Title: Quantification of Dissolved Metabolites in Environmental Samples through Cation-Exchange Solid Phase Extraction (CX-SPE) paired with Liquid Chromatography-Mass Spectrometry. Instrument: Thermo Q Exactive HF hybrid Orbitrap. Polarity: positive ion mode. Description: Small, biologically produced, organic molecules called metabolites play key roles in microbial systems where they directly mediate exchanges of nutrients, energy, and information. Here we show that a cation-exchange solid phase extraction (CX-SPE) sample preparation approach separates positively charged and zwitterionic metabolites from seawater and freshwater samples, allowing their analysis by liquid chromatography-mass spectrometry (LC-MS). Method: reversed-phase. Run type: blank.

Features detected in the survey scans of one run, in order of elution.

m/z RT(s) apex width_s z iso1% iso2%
342.207 410 7.0e4 12 - - -
196.550 410 3.9e4 12 - - -
226.200 411 8.1e4 7 - - -
183.989 411 7.2e4 8 - - -
368.150 411 5.8e4 13 - - -
209.154 411 4.0e4 45 - - -
135.096 412 1.0e5 2 - - -
134.090 412 2.1e5 2 - - -
151.112 412 7.9e4 8 - - -
298.180 412 4.9e4 3 - - -
195.118 412 1.4e5 3 - - -
394.202 412 8.1e4 8 1 35 -
135.097 413 1.5e5 3 1 15 -
302.186 413 1.0e5 2 1 27 -
212.099 413 4.8e4 1 - - -
133.084 414 1.8e5 3 - - -
301.179 414 1.4e5 3 - - -
233.115 414 6.8e4 3 - - -
256.191 414 5.5e4 3 - - -
111.538 414 4.0e4 5 - - -
347.243 414 4.0e4 3 - - -
324.167 414 4.0e4 2 - - -
165.091 414 1.6e5 3 - - -
211.596 414 1.0e5 3 - - -
230.096 414 9.1e4 3 - - -
250.609 414 7.3e4 3 - - -
137.096 414 6.9e4 4 - - -
209.582 414 5.1e4 3 - - -
251.112 414 4.5e4 2 - - -
201.510 414 3.9e4 3 - - -
168.050 414 3.9e4 11 - - -
102.092 415 1.9e5 11 - - -
299.160 415 6.2e4 2 - - -
297.151 415 4.3e4 3 - - -
312.196 415 6.9e4 15 - - -
178.123 415 8.2e4 5 - - -
105.034 416 5.1e4 4 - - -
163.075 416 2.8e5 4 1 11 -
261.110 417 2.6e5 3 1 13 -
108.023 417 3.9e4 8 - - -
199.181 417 1.1e5 8 - - -
266.248 417 4.6e4 10 - - -
175.076 418 4.5e4 10 - - -
149.023 419 7.3e4 4 - - -
246.170 419 1.0e5 3 - - -
246.243 419 7.4e4 10 - - -
102.092 420 1.7e5 2 - - -
183.989 420 6.8e4 3 - - -
111.522 420 3.8e4 8 - - -
167.549 421 1.3e5 5 - - -
222.529 421 6.5e4 7 - - -
195.138 422 9.3e4 4 - - -
387.088 422 6.4e4 9 - - -
235.131 422 3.9e4 2 - - -
258.207 422 8.1e4 3 - - -
143.107 422 4.4e4 3 - - -
189.065 422 4.2e4 37 - - -
213.149 422 1.2e5 3 - - -
183.989 422 7.0e4 3 - - -
380.186 423 4.6e4 9 - - -
163.076 424 2.9e5 3 1 12 -
239.128 424 2.6e5 3 1 13 -
155.107 424 8.3e4 5 - - -
102.092 424 1.9e5 9 - - -
284.186 424 1.9e5 3 1 18 -
209.077 424 9.6e4 13 - - -
207.136 424 4.2e4 3 - - -
111.522 424 3.8e4 3 - - -
109.102 425 1.0e5 4 - - -
230.096 425 9.2e4 4 2 49 -
230.212 425 4.8e4 3 - - -
202.180 425 4.1e4 3 - - -
199.988 425 2.5e5 16 - - -
280.147 425 5.8e4 2 - - -
209.582 425 5.1e4 2 - - -
297.151 425 4.7e4 2 - - -
299.160 425 3.8e4 3 - - -
153.993 425 5.7e4 11 - - -
241.141 425 4.8e4 2 - - -
157.123 426 5.6e4 4 - - -
309.949 426 4.9e4 4 - - -
167.549 426 1.5e5 11 - - -
145.044 426 4.7e4 9 - - -
284.962 426 4.9e4 3 - - -
286.959 426 4.6e4 3 - - -
180.575 426 4.1e4 5 - - -
272.998 427 1.2e5 363 - - -
299.092 427 1.1e5 9 - - -
196.550 427 4.4e4 11 - - -
414.192 427 5.7e4 7 - - -
181.041 428 4.3e4 15 - - -
181.072 428 3.9e4 15 - - -
361.144 428 8.2e4 6 - - -
124.043 428 1.2e5 2 - - -
279.040 429 2.1e5 3 1 13 -
320.066 429 1.7e5 3 - - -
149.024 429 8.5e4 11 - - -
228.102 429 6.9e4 6 - - -
209.546 429 5.4e4 3 - - -
159.081 429 2.3e5 3 1 12 -
233.111 429 1.9e5 31 - - -
298.084 429 1.7e5 3 1 12 -
260.114 429 1.2e5 68 - - -
209.077 429 9.2e4 6 - - -
131.086 429 3.8e4 5 - - -
194.975 430 1.4e5 382 - - -
183.989 430 5.6e4 9 - - -
163.112 430 4.6e4 4 - - -
284.175 430 5.5e4 3 - - -
101.980 430 4.9e4 3 - - -
256.046 431 1.7e5 25 - - -
199.566 431 1.0e5 46 - - -
201.560 431 6.6e4 10 - - -
337.163 431 5.0e4 9 - - -
280.993 431 4.7e4 33 - - -
336.160 432 2.0e5 9 - - -
158.981 433 1.3e5 490 - - -
222.528 433 6.4e4 16 - - -
241.086 433 5.5e4 12 - - -
230.175 433 6.7e4 11 - - -
160.094 433 6.5e4 3 - - -
370.202 433 5.4e4 9 - - -
295.151 433 4.1e4 33 - - -
102.092 434 2.0e5 4 - - -
212.165 434 8.8e4 6 - - -
175.075 434 3.9e4 6 - - -
177.091 435 2.7e5 3 1 15 -
102.092 435 1.9e5 8 - - -
273.148 435 4.7e4 3 - - -
183.138 435 6.9e4 2 - - -
220.079 436 1.1e5 47 - - -
160.577 436 4.2e4 39 - - -
181.029 436 3.8e4 6 - - -
364.191 436 1.7e5 18 1 28 -
123.117 436 4.3e4 5 - - -
149.060 436 4.0e4 10 - - -
145.044 437 4.0e4 7 - - -
167.549 437 1.4e5 3 - - -
195.102 437 4.2e4 4 - - -
183.989 438 5.3e4 3 - - -
187.076 438 4.5e4 4 - - -
111.522 438 4.2e4 8 - - -
185.154 439 5.3e4 4 - - -
364.155 440 5.3e4 11 - - -
181.041 440 1.5e5 4 - - -
167.549 440 1.4e5 5 - - -
154.005 440 3.9e4 82 - - -
320.165 440 1.3e5 14 1 26 -
117.139 440 3.8e4 98 - - -
159.578 441 4.0e4 2 - - -
334.180 441 3.9e4 6 - - -
312.196 441 1.4e5 10 1 23 -
224.064 441 5.7e4 3 - - -
157.123 441 7.2e4 5 - - -
142.034 441 1.4e5 232 - - -
139.112 441 9.8e4 4 - - -
129.555 442 4.1e4 21 - - -
175.075 442 4.0e4 5 - - -
229.086 443 1.3e5 39 - - -
149.024 443 1.2e5 13 - - -
211.133 444 4.1e4 4 - - -
156.991 444 1.4e5 29 - - -
216.196 444 1.3e5 4 - - -
183.138 444 8.7e4 2 - - -
123.117 444 4.3e4 7 - - -
315.149 445 4.8e4 15 - - -
232.133 445 4.8e4 4 - - -
180.102 445 4.2e4 4 - - -
126.542 445 4.7e4 17 - - -
199.988 446 2.3e5 29 - - -
102.092 446 1.7e5 5 - - -
181.048 446 8.9e4 85 - - -
167.549 446 1.5e5 9 - - -
351.179 447 4.2e4 7 - - -
209.077 447 1.0e5 15 - - -
266.248 447 4.3e4 13 - - -
422.197 448 8.2e4 7 - - -
102.092 448 1.6e5 2 - - -
394.165 448 4.3e4 8 - - -
94.546 448 1.2e5 4 - - -
111.537 448 9.1e4 14 - - -
229.069 448 4.3e4 84 - - -
189.065 448 4.2e4 8 - - -
350.175 449 1.8e5 7 - - -
149.023 449 2.2e5 3 - - -
378.170 450 5.6e4 12 - - -
183.989 450 6.6e4 9 - - -
222.527 451 6.3e4 4 - - -
196.550 451 4.0e4 18 - - -
370.202 452 5.1e4 15 - - -
390.170 452 4.1e4 8 - - -
286.157 452 1.8e5 3 1 23 -
306.149 452 4.6e4 13 - - -
384.181 453 1.6e5 5 1 26 -
161.096 453 5.0e4 6 - - -
332.136 453 7.7e4 6 - - -
182.033 453 7.3e4 352 - - -
372.160 453 6.8e4 5 - - -
334.180 453 8.5e4 6 - - -
349.144 453 5.0e4 4 - - -
177.091 453 9.5e4 4 - - -
271.140 453 4.7e4 3 - - -
244.081 454 4.7e4 4 - - -
256.113 454 4.1e4 3 - - -
297.139 454 4.1e4 3 - - -
235.075 454 7.6e4 5 - - -
183.988 454 4.9e4 2 - - -
113.060 455 5.4e4 4 - - -
228.196 455 4.8e4 15 - - -
149.023 455 1.4e5 3 - - -
183.989 457 4.9e4 2 - - -
228.015 457 5.9e4 3 - - -
247.246 458 6.9e4 22 - - -
259.238 458 4.1e4 14 - - -
181.973 458 4.0e4 3 - - -
488.099 458 4.2e4 5 - - -
111.522 458 4.2e4 4 - - -
149.023 459 1.6e5 3 - - -
198.185 459 1.0e5 3 - - -
304.691 459 5.4e4 9 - - -
183.989 460 5.4e4 11 - - -
197.154 461 7.6e4 5 - - -
149.023 461 2.6e5 2 - - -
214.180 461 1.8e5 14 1 15 -
177.091 461 7.9e4 6 - - -
171.985 461 4.0e4 16 - - -
160.577 461 4.0e4 13 - - -
179.143 461 3.9e4 4 - - -
102.092 461 1.7e5 11 - - -
181.014 462 3.8e4 9 - - -
293.168 463 4.2e4 13 - - -
319.087 463 1.8e5 4 - - -
294.000 463 1.6e5 4 - - -
228.062 463 9.7e4 4 - - -
298.042 463 8.9e4 3 - - -
180.544 463 7.2e4 3 - - -
382.043 463 6.9e4 3 - - -
392.288 463 4.2e4 12 - - -
322.070 463 4.0e4 4 - - -
160.031 463 2.5e5 4 2 13 -
275.088 463 2.4e5 3 2 24 -
259.148 463 2.4e5 4 - - -
209.573 463 1.6e5 3 - - -
200.586 463 6.0e4 3 - - -
180.573 463 5.9e4 4 - - -
232.528 463 5.5e4 4 - - -
267.100 463 5.2e4 2 - - -
201.044 463 5.0e4 4 - - -
202.043 463 4.7e4 3 - - -
197.047 463 4.5e4 4 - - -
168.547 463 4.5e4 3 - - -
175.535 463 4.3e4 3 - - -
324.033 463 3.9e4 4 - - -
345.086 464 2.9e5 3 1 13 -
215.090 464 2.8e5 7 - - -
190.058 464 2.7e5 4 2 20 -
360.118 464 2.6e5 3 2 40 -
330.059 464 2.4e5 3 1 12 -
231.116 464 2.4e5 4 1 13 -
262.050 464 2.2e5 3 - - -
343.091 464 2.0e5 4 1 19 -
266.101 464 1.9e5 3 2 27 -
236.072 464 1.5e5 4 - - -
339.605 464 1.4e5 3 2 37 -
325.080 464 9.2e4 4 - - -
253.041 464 8.5e4 3 - - -
277.098 464 7.9e4 3 - - -
276.086 464 7.7e4 3 - - -
197.067 464 7.7e4 3 - - -
511.125 464 7.5e4 2 - - -
348.070 464 7.2e4 3 - - -
542.123 464 7.0e4 3 - - -
200.045 464 7.0e4 4 - - -
446.146 464 6.7e4 2 - - -
210.572 464 5.9e4 4 - - -
209.074 464 5.5e4 4 - - -
361.116 464 5.1e4 1 - - -
294.603 464 5.1e4 2 - - -
323.091 464 4.6e4 3 - - -
255.011 464 4.6e4 4 - - -
354.033 464 4.0e4 3 - - -
296.038 464 3.8e4 2 - - -
371.086 464 2.5e5 4 1 13 -
253.577 464 2.5e5 3 2 30 -
216.097 464 1.9e5 13 - - -
188.561 464 1.6e5 4 - - -
282.076 464 1.4e5 3 2 24 -
181.072 464 1.4e5 3 2 20 -
320.075 464 1.0e5 3 - - -
237.001 464 9.8e4 4 - - -
283.006 464 7.8e4 4 - - -
182.027 464 5.8e4 7 - - -
262.582 464 5.5e4 2 - - -
147.035 464 5.4e4 3 - - -
282.020 464 4.9e4 3 - - -
303.076 464 4.3e4 3 - - -
329.040 464 1.0e5 4 - - -
222.527 464 7.7e4 15 - - -
197.049 464 4.3e4 3 - - -
214.906 464 4.0e4 6 - - -
213.278 464 3.9e4 8 - - -
195.051 464 3.9e4 4 - - -
401.190 465 3.8e4 3 - - -
295.227 465 7.7e4 5 - - -
348.275 466 1.1e5 5 - - -
315.149 466 1.0e5 12 - - -
169.017 467 4.8e4 169 - - -
205.614 467 4.7e4 6 - - -
165.983 467 4.4e4 52 - - -
350.175 467 9.1e4 10 - - -
266.885 467 3.9e4 37 - - -
181.014 468 4.0e4 4 - - -
199.988 469 2.2e5 4 - - -
262.238 469 6.9e4 15 - - -
153.128 469 5.1e4 7 - - -
171.138 470 5.9e4 6 - - -
478.151 470 5.5e4 8 - - -
101.980 470 4.4e4 7 - - -
102.088 470 3.9e4 6 - - -
406.147 470 4.3e4 5 - - -
111.538 471 4.3e4 3 - - -
168.050 471 4.0e4 7 - - -
111.522 471 4.2e4 16 - - -
183.989 472 4.9e4 14 - - -
225.091 472 9.2e4 3 - - -
240.121 472 8.8e4 4 - - -
268.064 472 1.3e5 23 - - -
218.139 473 6.5e4 3 - - -
244.227 473 4.4e4 20 - - -
199.169 473 5.4e4 7 - - -
263.197 473 5.1e4 3 - - -
208.597 474 7.1e4 3 - - -
265.104 474 4.4e4 4 - - -
172.052 474 4.1e4 4 - - -
167.999 474 9.5e4 345 - - -
300.217 474 9.0e4 3 - - -
272.186 474 1.6e5 4 - - -
195.138 474 5.8e4 4 - - -
364.191 475 9.6e4 6 - - -
172.170 475 6.4e4 4 - - -
365.195 476 4.2e4 5 - - -
364.155 476 4.8e4 9 - - -
102.092 476 1.8e5 19 - - -
558.141 476 4.7e4 4 - - -
180.175 477 6.6e4 4 - - -
289.249 477 1.4e5 4 - - -
266.173 477 1.1e5 6 - - -
181.014 477 4.3e4 3 - - -
146.032 477 4.7e4 42 - - -
198.185 478 9.4e4 5 - - -
319.139 478 7.8e4 3 - - -
182.599 478 5.6e4 4 - - -
341.121 478 4.1e4 3 - - -
306.026 478 8.9e4 7 - - -
384.181 478 6.4e4 5 - - -
130.086 478 5.3e4 6 - - -
151.005 478 3.9e4 15 - - -
156.991 478 1.4e5 13 - - -
331.133 478 1.2e5 5 1 30 -
269.147 479 2.5e5 3 1 10 -
247.166 479 2.2e5 3 1 13 -
124.041 479 1.2e5 18 - - -
364.197 479 5.7e4 3 - - -
292.223 479 1.6e5 3 1 17 -
225.112 479 4.7e4 3 - - -
422.052 479 4.1e4 8 - - -
232.191 480 8.4e4 9 - - -
423.045 480 5.7e4 8 - - -
246.082 480 4.0e4 5 - - -
245.079 481 2.5e5 5 - - -
190.050 481 1.5e5 6 - - -
94.546 481 1.2e5 11 - - -
179.107 481 9.1e4 4 - - -
172.052 481 4.9e4 6 - - -
155.529 481 4.9e4 6 - - -
213.925 481 4.0e4 3 - - -
192.565 481 1.2e5 4 - - -
268.155 481 1.1e5 5 - - -
229.076 481 4.8e4 5 - - -
176.042 481 4.2e4 3 - - -
121.029 481 4.0e4 13 - - -
220.070 481 5.0e4 5 - - -
429.221 481 4.8e4 3 - - -
195.102 481 4.8e4 25 - - -
421.049 482 1.4e5 9 - - -
319.133 482 6.5e4 5 - - -
181.013 483 4.0e4 5 - - -
180.544 483 3.9e4 23 - - -
116.053 484 5.3e4 49 - - -
172.170 484 4.4e4 5 - - -
190.541 484 1.2e5 3 - - -
191.107 484 5.1e4 4 - - -
464.153 484 4.6e4 4 - - -
243.102 484 4.4e4 5 - - -
331.191 485 6.8e4 4 - - -
478.151 485 9.8e4 4 - - -
252.244 486 1.7e5 10 - - -
225.091 486 1.0e5 14 - - -
325.126 486 4.7e4 24 - - -
124.041 486 1.3e5 5 - - -
